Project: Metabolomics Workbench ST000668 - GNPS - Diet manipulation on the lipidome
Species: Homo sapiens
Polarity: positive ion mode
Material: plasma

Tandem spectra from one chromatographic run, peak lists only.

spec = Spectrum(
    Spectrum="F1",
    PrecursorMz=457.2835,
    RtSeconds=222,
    peaks={173.038: 115, 189.015: 146, 285.172: 124, 298.309: 5264, 301.141: 598, 341.236: 824, 356.349: 1460, 359.245: 578, 383.284: 162, 397.263: 146, 397.286: 267, 411.954: 102, 413.264: 10000, 423.339: 1376, 457.280: 958}
)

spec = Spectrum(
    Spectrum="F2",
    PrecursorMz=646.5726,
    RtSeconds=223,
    peaks={173.039: 180, 256.298: 10000, 298.308: 3789, 301.141: 605, 341.235: 1484, 356.350: 1037, 359.248: 679, 383.280: 341, 397.260: 451, 397.299: 175, 401.284: 238, 413.264: 7812, 415.303: 363, 423.341: 1436, 457.283: 1959, 457.315: 155, 457.345: 815, 646.567: 1379}
)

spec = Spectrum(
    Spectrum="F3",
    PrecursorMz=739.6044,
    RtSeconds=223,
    peaks={256.298: 2603, 298.309: 423, 341.233: 127, 356.350: 164, 381.296: 10000, 413.264: 1298, 423.343: 269, 457.280: 310, 457.360: 114, 646.571: 435, 739.600: 832}
)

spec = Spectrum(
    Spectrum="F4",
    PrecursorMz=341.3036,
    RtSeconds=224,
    peaks={57.035: 102, 59.066: 130, 152.059: 125, 163.072: 382, 256.252: 108, 256.259: 298, 256.299: 4087, 284.293: 10000, 312.325: 2159, 312.357: 359, 341.304: 910}
)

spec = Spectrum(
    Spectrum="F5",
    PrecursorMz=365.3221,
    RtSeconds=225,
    peaks={117.079: 162, 165.064: 128, 239.134: 309, 256.258: 628, 256.297: 3621, 284.292: 10000, 312.323: 3108, 341.095: 784, 341.304: 3340, 342.102: 554, 342.336: 185, 365.326: 3040}
)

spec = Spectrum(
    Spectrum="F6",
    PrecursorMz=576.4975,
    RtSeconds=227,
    peaks={119.085: 1235, 133.065: 421, 137.133: 403, 173.132: 325, 223.171: 392, 261.220: 283, 279.231: 5244, 305.244: 287, 397.200: 451, 403.356: 289, 447.349: 468, 461.362: 331, 489.385: 296, 523.448: 836, 531.270: 1885, 541.459: 1699, 559.469: 10000, 576.490: 6226}
)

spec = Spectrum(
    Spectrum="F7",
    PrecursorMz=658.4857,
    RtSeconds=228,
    peaks={133.064: 399, 133.084: 131, 177.090: 4446, 279.230: 1142, 305.249: 120, 397.197: 129, 447.349: 116, 459.256: 598, 523.448: 342, 531.269: 490, 541.459: 494, 559.470: 3086, 576.328: 534, 576.490: 2754, 598.423: 381, 641.391: 159, 656.384: 192, 658.485: 10000}
)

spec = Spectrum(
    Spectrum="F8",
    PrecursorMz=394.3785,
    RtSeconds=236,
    peaks={59.062: 10000, 149.022: 7305, 150.026: 8633, 151.028: 5439, 167.032: 1392, 168.038: 1776, 169.039: 1829, 265.952: 836, 279.167: 1102, 281.174: 1229, 284.294: 7202, 319.303: 1729, 324.322: 923, 336.323: 2217, 342.334: 1355, 381.297: 8325, 381.385: 1545, 394.381: 1135}
)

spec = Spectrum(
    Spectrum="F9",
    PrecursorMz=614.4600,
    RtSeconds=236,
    peaks={133.063: 1554, 149.024: 360, 151.033: 227, 167.031: 556, 177.090: 7432, 284.291: 1897, 317.280: 263, 336.323: 1071, 342.337: 432, 381.281: 216, 381.308: 624, 381.326: 240, 393.286: 1635, 394.292: 830, 415.233: 388, 597.443: 271, 597.513: 361, 614.460: 10000}
)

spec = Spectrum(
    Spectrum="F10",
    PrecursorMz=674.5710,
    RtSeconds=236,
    peaks={133.064: 200, 151.031: 121, 177.090: 2264, 281.244: 175, 284.294: 10000, 319.300: 157, 336.327: 283, 381.295: 529, 393.290: 123, 394.292: 146, 394.370: 123, 415.232: 412, 614.460: 4517, 674.566: 790}
)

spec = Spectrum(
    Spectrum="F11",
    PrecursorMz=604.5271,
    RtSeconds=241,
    peaks={184.073: 168, 197.125: 162, 214.153: 299, 214.256: 112, 305.257: 119, 413.266: 269, 429.330: 124, 443.397: 126, 461.362: 119, 489.394: 264, 541.458: 654, 557.709: 141, 559.281: 202, 559.310: 222, 559.358: 7368, 559.468: 10000, 587.462: 207, 604.523: 6904}
)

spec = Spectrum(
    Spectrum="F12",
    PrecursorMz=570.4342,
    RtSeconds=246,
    peaks={133.065: 932, 177.090: 10000, 263.234: 228, 304.287: 269, 312.325: 6953, 312.358: 382, 371.205: 1317, 371.226: 208, 383.304: 291, 424.362: 201, 441.330: 6094, 441.439: 295, 489.462: 1022, 507.476: 244, 517.455: 1107, 535.469: 638, 553.480: 1017, 570.434: 8823}
)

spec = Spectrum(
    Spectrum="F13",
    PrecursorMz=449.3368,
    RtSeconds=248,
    peaks={59.063: 10000, 149.022: 1803, 150.026: 1461, 151.028: 823, 167.032: 303, 168.036: 209, 169.038: 218, 191.068: 170, 209.079: 354, 210.084: 239, 211.086: 202, 279.156: 295, 280.161: 142, 281.162: 140, 348.324: 151, 391.282: 1050, 393.293: 1199, 449.335: 2321}
)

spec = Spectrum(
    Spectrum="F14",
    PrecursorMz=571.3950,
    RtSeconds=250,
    peaks={177.091: 316, 178.092: 219, 256.263: 1044, 309.226: 223, 326.287: 117, 326.340: 10000, 372.205: 148, 413.264: 363, 490.463: 101, 536.467: 171, 571.394: 7197}
)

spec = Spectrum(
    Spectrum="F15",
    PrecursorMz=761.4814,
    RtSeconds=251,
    peaks={177.091: 210, 179.106: 503, 184.071: 498, 219.174: 10000, 256.261: 399, 326.340: 5020, 413.266: 418, 436.342: 186, 518.463: 169, 536.472: 157, 554.483: 173, 571.244: 116, 571.393: 9253, 632.329: 124, 688.398: 324, 743.542: 674, 744.457: 657, 761.483: 8086}
)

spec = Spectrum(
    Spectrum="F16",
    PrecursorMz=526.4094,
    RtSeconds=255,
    peaks={133.066: 4375, 133.088: 292, 151.104: 933, 177.091: 10000, 281.213: 424, 324.325: 7158, 327.187: 1372, 365.293: 6665, 416.273: 2064, 416.388: 2064}
)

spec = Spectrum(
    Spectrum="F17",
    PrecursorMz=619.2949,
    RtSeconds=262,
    peaks={59.062: 128, 184.075: 93, 228.268: 275, 229.271: 171, 321.242: 308, 339.246: 118, 361.153: 103, 533.221: 181, 563.228: 303, 589.282: 1455, 619.289: 10000}
)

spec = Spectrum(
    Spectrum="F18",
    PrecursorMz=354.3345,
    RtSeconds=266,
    peaks={56.049: 269, 59.049: 105, 59.063: 500, 88.077: 64, 354.336: 10000}
)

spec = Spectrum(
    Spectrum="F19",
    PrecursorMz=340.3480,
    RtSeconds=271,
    peaks={55.058: 770, 57.069: 392, 57.072: 634, 57.081: 131, 58.074: 1186, 69.073: 862, 70.079: 579, 83.087: 630, 97.092: 681, 125.130: 773, 129.108: 2104, 135.116: 603, 164.150: 443, 249.250: 546, 323.315: 2998, 324.136: 934, 324.327: 7959, 340.347: 10000}
)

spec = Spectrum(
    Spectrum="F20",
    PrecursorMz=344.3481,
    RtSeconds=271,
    peaks={135.115: 409, 137.129: 108, 150.137: 225, 305.316: 107, 323.326: 488, 324.210: 165, 324.324: 2391, 325.697: 221, 327.074: 930, 327.208: 55, 340.278: 226, 340.349: 4241, 344.347: 10000}
)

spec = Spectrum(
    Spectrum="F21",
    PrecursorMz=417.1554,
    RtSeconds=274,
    peaks={135.117: 109, 147.116: 137, 149.132: 191, 163.146: 120, 177.164: 103, 198.185: 105, 240.230: 114, 268.264: 150, 296.328: 109, 303.305: 1130, 321.314: 1600, 338.341: 10000, 361.092: 132, 417.157: 1315}
)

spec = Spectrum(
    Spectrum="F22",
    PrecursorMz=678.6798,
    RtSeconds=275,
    peaks={184.073: 3938, 304.307: 133, 322.319: 273, 323.322: 165, 338.341: 920, 339.344: 2444, 340.349: 2588, 341.094: 228, 341.351: 852, 453.124: 135, 509.184: 753, 565.246: 561, 569.238: 157, 621.307: 4084, 638.335: 724, 673.526: 10000, 678.685: 2170}
)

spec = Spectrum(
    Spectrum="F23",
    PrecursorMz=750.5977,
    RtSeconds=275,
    peaks={184.073: 273, 301.141: 163, 322.317: 136, 323.322: 127, 338.340: 469, 339.343: 1332, 340.347: 1307, 341.093: 115, 341.350: 535, 360.322: 139, 413.265: 10000, 509.178: 179, 565.242: 166, 621.307: 1261, 638.335: 228, 673.523: 3430, 678.682: 1257, 750.597: 1447}
)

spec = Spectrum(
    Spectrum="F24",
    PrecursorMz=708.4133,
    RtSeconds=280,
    peaks={88.114: 1327, 621.306: 56, 679.360: 2185, 706.144: 62, 708.411: 10000}
)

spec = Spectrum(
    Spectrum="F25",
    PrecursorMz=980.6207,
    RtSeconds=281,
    peaks={643.289: 10000, 708.411: 1919, 980.623: 3762}
)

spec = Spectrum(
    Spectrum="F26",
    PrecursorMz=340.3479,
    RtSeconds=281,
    peaks={135.116: 113, 149.132: 178, 163.149: 120, 177.164: 105, 205.193: 101, 226.213: 114, 254.247: 117, 268.263: 132, 284.293: 136, 296.294: 109, 303.303: 902, 321.313: 1615, 323.320: 127, 338.340: 10000, 340.352: 1809}
)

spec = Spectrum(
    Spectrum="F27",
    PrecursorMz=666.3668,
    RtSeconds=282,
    peaks={271.205: 79, 279.114: 78, 335.176: 137, 433.153: 115, 453.122: 119, 509.185: 586, 565.246: 493, 621.309: 7612, 624.317: 218, 643.291: 5410, 666.367: 10000}
)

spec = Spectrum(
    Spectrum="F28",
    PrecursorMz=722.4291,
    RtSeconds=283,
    peaks={60.083: 85, 102.093: 83, 102.128: 3179, 303.302: 120, 321.314: 333, 335.172: 117, 338.340: 2402, 360.322: 1076, 433.149: 111, 453.119: 166, 509.182: 640, 565.249: 540, 621.307: 7197, 643.288: 434, 666.361: 2937, 675.526: 211, 675.672: 1083, 722.426: 10000}
)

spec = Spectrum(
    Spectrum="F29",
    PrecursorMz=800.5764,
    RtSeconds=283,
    peaks={184.073: 2085, 338.340: 185, 360.322: 106, 509.183: 132, 621.308: 1686, 666.363: 423, 675.676: 140, 722.427: 2317, 782.565: 10000, 800.575: 6895}
)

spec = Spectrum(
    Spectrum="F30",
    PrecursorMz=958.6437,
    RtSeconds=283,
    peaks={184.073: 294, 335.176: 180, 509.183: 629, 565.247: 949, 621.307: 10000, 782.561: 144, 804.548: 383, 806.565: 1595, 822.559: 369, 824.575: 1077, 958.640: 6270}
)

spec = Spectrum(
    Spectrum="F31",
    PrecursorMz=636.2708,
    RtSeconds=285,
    peaks={59.052: 425, 71.084: 233, 173.150: 728, 203.165: 394, 219.174: 3687, 223.050: 1240, 335.169: 2026, 509.179: 7178, 565.258: 6577, 619.287: 5508, 621.283: 2069, 621.309: 10000}
)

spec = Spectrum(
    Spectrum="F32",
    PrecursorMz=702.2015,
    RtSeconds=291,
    peaks={223.053: 2184, 271.205: 654, 279.114: 1327, 335.177: 568, 355.070: 1602, 359.026: 845, 371.100: 2032, 397.059: 753, 429.088: 1171, 433.152: 812, 445.119: 1279, 453.122: 2808, 509.185: 6274, 565.246: 2047, 621.308: 10000, 643.290: 938, 644.294: 2644, 702.212: 3259}
)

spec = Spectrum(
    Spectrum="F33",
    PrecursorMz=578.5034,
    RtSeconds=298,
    peaks={135.114: 274, 149.137: 329, 245.225: 246, 263.236: 401, 279.231: 413, 307.262: 315, 405.370: 452, 419.380: 230, 431.381: 373, 435.344: 281, 507.445: 253, 515.471: 255, 525.461: 2239, 534.440: 363, 543.471: 4448, 561.482: 10000, 561.519: 319, 578.505: 3672}
)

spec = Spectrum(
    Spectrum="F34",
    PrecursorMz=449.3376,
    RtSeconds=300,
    peaks={59.062: 7964, 137.059: 323, 149.023: 3188, 167.035: 658, 191.070: 477, 209.077: 227, 279.154: 262, 289.280: 214, 301.138: 1047, 391.281: 1689, 391.309: 341, 413.266: 10000, 413.316: 191, 419.318: 188, 427.358: 195, 436.337: 1877, 436.360: 557, 445.365: 1362}
)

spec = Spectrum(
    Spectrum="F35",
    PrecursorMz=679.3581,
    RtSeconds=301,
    peaks={59.063: 1183, 509.183: 168, 565.240: 140, 621.307: 842, 643.290: 7231, 679.361: 10000}
)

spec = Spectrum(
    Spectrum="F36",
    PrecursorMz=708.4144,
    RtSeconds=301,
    peaks={88.113: 1857, 621.304: 430, 643.288: 2917, 679.361: 9746, 708.411: 10000}
)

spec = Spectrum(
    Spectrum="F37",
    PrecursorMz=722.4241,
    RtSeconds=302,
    peaks={102.128: 374, 621.309: 279, 643.290: 1070, 679.360: 4236, 708.411: 10000, 722.424: 1898}
)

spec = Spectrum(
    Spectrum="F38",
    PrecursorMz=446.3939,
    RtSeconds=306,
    peaks={121.029: 179, 149.023: 10000, 167.033: 1089, 191.068: 302, 209.080: 378, 279.160: 558, 312.323: 618, 391.284: 1448, 428.386: 529, 446.399: 217}
)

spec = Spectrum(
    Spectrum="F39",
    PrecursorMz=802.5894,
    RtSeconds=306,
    peaks={149.023: 121, 184.073: 4348, 391.283: 518, 485.359: 674, 764.552: 866, 766.570: 907, 780.549: 10000, 782.565: 990, 784.583: 3528, 798.560: 8374, 802.589: 1755}
)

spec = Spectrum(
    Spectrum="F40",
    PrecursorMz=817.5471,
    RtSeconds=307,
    peaks={163.109: 250, 184.072: 2524, 219.172: 744, 391.282: 555, 470.227: 345, 485.356: 673, 632.333: 370, 688.390: 826, 744.455: 473, 764.554: 746, 766.569: 1310, 780.547: 10000, 782.563: 998, 784.578: 5854, 798.558: 8647, 800.503: 280, 802.586: 2639, 817.540: 2443}
)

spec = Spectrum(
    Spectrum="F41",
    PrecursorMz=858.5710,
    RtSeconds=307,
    peaks={59.063: 259, 184.072: 3623, 641.510: 241, 688.391: 352, 763.471: 190, 765.496: 189, 780.549: 1487, 782.561: 220, 784.577: 911, 798.556: 1703, 802.578: 437, 804.552: 1065, 806.562: 10000, 817.548: 779, 822.500: 1854, 822.553: 2485, 824.575: 9966, 858.573: 2854}
)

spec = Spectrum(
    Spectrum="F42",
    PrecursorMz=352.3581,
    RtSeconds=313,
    peaks={149.023: 6323, 177.042: 2037, 195.016: 2385, 195.054: 1202, 205.088: 822, 219.055: 3884, 237.028: 884, 237.062: 1031, 237.102: 1473, 279.090: 4042, 279.119: 3835, 280.147: 1281, 281.003: 1283, 350.225: 358, 350.344: 10000, 350.369: 358}
)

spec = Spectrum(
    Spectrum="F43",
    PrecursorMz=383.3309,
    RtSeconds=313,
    peaks={135.122: 475, 149.021: 1978, 157.116: 512, 159.009: 129, 177.043: 3157, 195.015: 2161, 195.050: 999, 205.078: 146, 219.060: 2322, 219.088: 454, 237.064: 2642, 237.106: 1259, 279.092: 4863, 279.136: 512, 350.338: 5562, 352.355: 10000, 383.333: 3542}
)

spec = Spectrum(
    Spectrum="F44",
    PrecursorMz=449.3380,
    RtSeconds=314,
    peaks={59.063: 9194, 149.023: 5391, 167.033: 1102, 191.071: 140, 195.019: 330, 219.053: 482, 279.089: 445, 279.100: 282, 279.156: 676, 301.141: 789, 350.340: 1605, 352.353: 2666, 383.327: 1685, 391.279: 2242, 413.263: 10000, 436.339: 2415, 436.372: 352, 449.332: 1140}
)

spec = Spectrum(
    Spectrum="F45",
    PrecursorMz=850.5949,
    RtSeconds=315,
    peaks={184.072: 1818, 352.356: 166, 391.284: 242, 413.264: 743, 436.340: 261, 478.385: 176, 625.526: 251, 637.474: 1163, 697.519: 154, 698.522: 468, 758.562: 1886, 761.467: 2131, 790.566: 803, 791.517: 187, 808.579: 2935, 820.541: 10000, 832.578: 3884, 850.586: 5513}
)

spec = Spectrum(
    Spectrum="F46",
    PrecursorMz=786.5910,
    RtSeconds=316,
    peaks={184.072: 4563, 185.075: 122, 683.547: 126, 701.553: 10000, 768.579: 1646, 786.591: 6118}
)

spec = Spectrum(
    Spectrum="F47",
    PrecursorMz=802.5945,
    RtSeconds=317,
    peaks={184.073: 1976, 701.553: 293, 768.579: 163, 784.580: 10000, 786.592: 480, 802.590: 6250}
)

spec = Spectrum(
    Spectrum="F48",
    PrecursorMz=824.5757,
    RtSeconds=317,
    peaks={184.072: 699, 641.506: 777, 765.498: 1219, 784.580: 2129, 802.589: 1105, 806.563: 1600, 824.571: 10000}
)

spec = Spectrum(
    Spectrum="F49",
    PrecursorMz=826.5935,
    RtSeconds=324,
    peaks={184.073: 2698, 352.356: 307, 429.371: 209, 608.461: 663, 808.581: 10000, 826.590: 7324}
)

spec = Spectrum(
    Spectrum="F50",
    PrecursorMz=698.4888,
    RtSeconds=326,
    peaks={119.086: 1637, 239.237: 101, 340.356: 187, 366.370: 162, 385.293: 371, 413.323: 181, 415.175: 144, 469.363: 241, 515.462: 181, 519.364: 558, 533.354: 394, 621.341: 3633, 639.451: 349, 653.437: 10000, 670.462: 3198, 698.495: 9873}
)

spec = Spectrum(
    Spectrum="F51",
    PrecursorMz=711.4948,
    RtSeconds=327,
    peaks={59.062: 621, 124.999: 155, 184.073: 8486, 683.542: 225, 701.554: 10000, 711.488: 4568}
)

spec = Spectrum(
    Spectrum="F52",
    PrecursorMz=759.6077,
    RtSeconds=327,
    peaks={184.073: 2485, 185.076: 185, 528.469: 209, 652.471: 416, 683.540: 142, 699.318: 105, 701.553: 10000, 709.223: 117, 711.491: 8052, 723.542: 106}
)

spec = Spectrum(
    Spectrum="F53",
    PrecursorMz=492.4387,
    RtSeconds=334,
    peaks={102.129: 715, 149.023: 3655, 163.110: 540, 165.090: 2771, 166.095: 508, 167.035: 798, 177.089: 441, 191.107: 302, 279.156: 690, 307.187: 375, 317.246: 441, 391.279: 2035, 413.262: 1448, 429.371: 10000, 436.336: 1326, 447.344: 2827, 447.382: 523, 492.438: 692}
)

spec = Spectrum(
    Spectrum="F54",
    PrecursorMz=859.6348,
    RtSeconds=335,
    peaks={413.264: 398, 801.548: 614, 808.582: 2338, 826.535: 397, 826.590: 1433, 842.576: 10000, 859.636: 179}
)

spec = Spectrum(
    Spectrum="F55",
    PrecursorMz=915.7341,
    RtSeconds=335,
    peaks={413.266: 821, 469.360: 1014, 643.458: 105, 767.455: 141, 801.547: 476, 808.580: 2103, 826.532: 419, 826.590: 1296, 842.574: 10000, 859.531: 164, 859.587: 404, 859.644: 171, 915.735: 167}
)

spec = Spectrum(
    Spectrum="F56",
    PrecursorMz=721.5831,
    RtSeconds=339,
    peaks={184.073: 2520, 439.202: 123, 495.263: 118, 528.470: 2384, 551.323: 318, 652.463: 3350, 711.538: 10000, 721.578: 5532}
)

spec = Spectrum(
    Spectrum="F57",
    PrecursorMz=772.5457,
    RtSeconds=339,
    peaks={184.073: 4412, 185.077: 109, 439.200: 143, 528.470: 1201, 551.331: 132, 652.464: 2134, 703.563: 130, 711.536: 6992, 712.542: 215, 721.578: 10000, 770.055: 101, 772.544: 4880}
)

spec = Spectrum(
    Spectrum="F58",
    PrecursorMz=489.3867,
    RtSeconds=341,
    peaks={57.073: 308, 59.063: 1233, 59.074: 314, 125.095: 457, 131.082: 2338, 137.095: 1793, 149.096: 374, 151.069: 502, 163.070: 1304, 163.146: 1043, 177.092: 2502, 233.157: 623, 429.381: 6558, 489.387: 10000}
)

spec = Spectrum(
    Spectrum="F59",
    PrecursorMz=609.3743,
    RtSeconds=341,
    peaks={59.061: 7510, 131.082: 608, 131.089: 158, 137.092: 311, 149.094: 2017, 163.076: 703, 163.149: 352, 165.089: 2830, 177.090: 2355, 191.135: 381, 207.135: 792, 303.260: 959, 429.368: 3811, 489.390: 5308, 609.381: 10000}
)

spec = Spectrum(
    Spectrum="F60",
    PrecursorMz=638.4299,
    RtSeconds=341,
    peaks={88.113: 5156, 131.088: 685, 137.095: 1050, 149.098: 1420, 173.133: 2205, 177.091: 1888, 189.131: 658, 205.038: 685, 215.145: 1053, 223.055: 1876, 233.154: 1005, 270.314: 984, 289.218: 814, 429.370: 7617, 489.389: 2382, 609.376: 10000, 621.304: 5879, 638.426: 4729}
)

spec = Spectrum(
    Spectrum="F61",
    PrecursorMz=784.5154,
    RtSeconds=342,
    peaks={184.073: 3081, 219.174: 1764, 719.566: 377, 727.572: 914, 754.534: 4641, 766.571: 980, 780.550: 10000}
)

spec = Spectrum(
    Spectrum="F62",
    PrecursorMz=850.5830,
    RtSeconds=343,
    peaks={184.073: 653, 667.517: 188, 754.537: 188, 766.570: 147, 780.549: 552, 784.582: 317, 791.514: 384, 798.561: 327, 799.561: 128, 822.481: 10000, 832.582: 1760, 850.590: 4780}
)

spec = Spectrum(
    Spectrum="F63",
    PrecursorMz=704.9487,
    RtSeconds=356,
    peaks={86.097: 287, 125.000: 632, 184.073: 10000, 184.851: 101, 184.960: 368, 185.076: 4450, 686.564: 1035, 702.321: 674}
)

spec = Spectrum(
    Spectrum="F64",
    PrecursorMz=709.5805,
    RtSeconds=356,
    peaks={184.072: 3701, 185.075: 1509, 186.077: 1067, 187.080: 165, 704.574: 1620, 705.578: 285, 706.580: 10000, 709.581: 455}
)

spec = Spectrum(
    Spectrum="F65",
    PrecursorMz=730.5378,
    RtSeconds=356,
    peaks={184.072: 1600, 542.487: 2644, 666.479: 3765, 704.573: 208, 706.577: 1428, 709.575: 158, 725.552: 10000, 730.534: 5063}
)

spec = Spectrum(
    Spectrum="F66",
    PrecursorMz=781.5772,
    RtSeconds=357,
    peaks={184.073: 10000, 185.076: 1143, 779.042: 403}
)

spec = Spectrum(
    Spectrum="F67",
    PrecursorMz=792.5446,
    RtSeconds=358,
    peaks={184.073: 3530, 185.075: 395, 781.553: 10000, 792.550: 3259}
)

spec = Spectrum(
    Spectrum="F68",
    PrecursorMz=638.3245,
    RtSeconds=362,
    peaks={213.168: 147, 215.145: 169, 223.051: 237, 271.206: 623, 279.115: 632, 281.127: 151, 297.123: 130, 335.175: 620, 453.121: 820, 509.187: 2056, 565.246: 1584, 569.252: 103, 621.307: 10000}
)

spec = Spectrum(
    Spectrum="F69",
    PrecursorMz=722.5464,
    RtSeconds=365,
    peaks={184.072: 107, 264.269: 109, 280.262: 295, 364.023: 107, 462.794: 171, 502.495: 1720, 503.498: 324, 520.506: 1736, 521.510: 264, 581.488: 241, 638.417: 85, 652.432: 106, 656.427: 108, 682.444: 523, 683.447: 117, 693.011: 533, 693.510: 278, 722.547: 10000}
)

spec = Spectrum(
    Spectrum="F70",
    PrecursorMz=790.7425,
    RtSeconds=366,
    peaks={184.072: 1811, 369.351: 10000, 386.377: 244, 404.387: 3420, 607.467: 638, 649.516: 177, 693.010: 220, 693.511: 130, 703.570: 723, 722.547: 2763, 723.047: 1151, 731.457: 618, 757.548: 101, 780.549: 167, 781.552: 171, 782.565: 1500, 783.567: 194, 790.740: 204}
)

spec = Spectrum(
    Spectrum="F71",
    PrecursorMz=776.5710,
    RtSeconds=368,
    peaks={184.073: 3203, 730.587: 141, 744.550: 10000, 776.575: 4700}
)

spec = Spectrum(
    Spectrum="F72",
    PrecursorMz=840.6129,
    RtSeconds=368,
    peaks={184.073: 4248, 520.336: 117, 782.566: 10000, 822.625: 157, 840.621: 1389}
)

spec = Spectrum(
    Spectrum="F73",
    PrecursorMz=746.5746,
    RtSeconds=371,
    peaks={125.000: 146, 184.073: 8875, 185.076: 1196, 186.077: 445, 362.244: 134, 385.273: 283, 605.489: 152, 711.578: 302, 729.588: 10000, 744.167: 178}
)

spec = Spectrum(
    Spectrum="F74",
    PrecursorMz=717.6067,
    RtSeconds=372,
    peaks={124.998: 131, 184.073: 10000, 413.322: 172, 547.396: 252, 561.375: 120, 681.469: 6485, 698.494: 2742, 699.575: 215, 715.290: 137}
)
